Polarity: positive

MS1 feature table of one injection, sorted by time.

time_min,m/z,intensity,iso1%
17.17,518.456,2.2e1,-
17.17,699.217,1.9e1,-
17.17,186.147,1.7e1,-
17.17,393.298,1.7e1,-
17.17,704.688,4.3e1,-
17.17,860.617,3.2e1,-
17.17,549.507,3.0e1,-
17.17,556.586,2.6e1,-
17.17,742.719,2.6e1,-
17.17,541.550,2.4e1,-
17.17,687.184,1.9e1,-
17.17,103.957,1.7e1,-
17.17,690.149,1.1e1,-
17.18,690.679,5.3e1,-
17.18,647.628,4.9e1,-
17.18,716.689,4.7e1,-
17.18,691.691,2.9e1,-
17.18,629.588,2.8e1,-
17.18,440.944,1.6e1,-
17.19,623.620,5.4e1,-
17.19,273.166,5.3e1,-
17.19,560.513,4.7e1,-
17.19,700.652,4.2e1,-
17.19,496.478,2.8e1,-
17.19,559.498,2.2e1,-
17.19,627.555,2.1e1,-
17.19,391.291,2.0e1,-
17.19,186.151,1.7e1,-
17.20,524.515,5.1e1,-
17.20,637.644,4.8e1,-
17.20,553.552,4.1e1,-
17.20,633.609,3.7e1,-
17.20,677.679,3.6e1,-
17.20,573.498,3.0e1,-
17.20,547.499,2.8e1,-
17.20,488.374,2.3e1,-
17.20,124.086,1.6e1,-
17.20,505.441,1.3e1,-
17.21,593.570,5.4e1,-
17.21,574.528,5.1e1,-
17.21,603.554,4.5e1,-
17.21,551.532,3.7e1,-
17.21,539.538,3.0e1,-
17.21,498.500,2.7e1,-
17.21,708.751,2.6e1,-
17.21,566.892,2.3e1,-
17.21,527.542,2.2e1,-
17.21,236.984,2.0e1,-
17.22,595.597,4.9e1,-
17.22,531.394,3.4e1,-
17.22,730.714,3.4e1,-
17.22,718.715,3.3e1,-
17.22,634.875,2.7e1,-
17.22,326.879,2.3e1,-
17.22,687.660,2.3e1,-
17.22,525.525,2.2e1,-
17.22,605.893,1.8e1,-
17.22,470.458,1.4e1,-
17.22,644.896,1.3e1,-
17.22,304.299,1.2e1,-
17.23,399.305,4.9e1,-
17.23,510.496,4.9e1,-
17.23,642.592,4.4e1,-
17.23,520.480,3.7e1,-
17.23,494.466,2.1e1,-
17.23,103.958,1.9e1,-
17.23,838.822,1.5e1,-
17.23,909.779,1.3e1,-
17.23,623.627,5.6e1,-
17.23,692.692,5.1e1,-
17.23,546.495,4.1e1,-
17.23,572.518,3.7e1,-
17.23,304.973,3.4e1,-
17.23,561.514,3.3e1,-
17.23,549.518,3.2e1,-
17.23,555.568,2.6e1,-
17.23,102.087,2.1e1,-
17.23,484.471,2.0e1,-
17.23,713.665,2.0e1,-
17.23,492.448,1.7e1,-
17.23,186.151,1.7e1,-
17.23,414.275,1.3e1,-
17.23,149.935,1.0e1,-
17.24,595.594,5.4e1,-
17.24,559.487,2.6e1,-
17.24,802.781,2.4e1,-
17.24,607.433,2.3e1,-
17.24,547.485,2.2e1,-
17.24,727.687,1.6e1,-
17.24,468.462,1.2e1,-
17.24,649.469,1.2e1,-
17.25,362.930,4.1e1,-
17.25,656.608,4.1e1,-
17.25,714.688,3.8e1,-
17.25,509.481,2.5e1,-
17.25,501.865,1.6e1,-
17.25,452.412,1.5e1,-
17.25,526.413,1.2e1,-
17.26,548.518,5.3e1,-
17.26,575.535,3.9e1,-
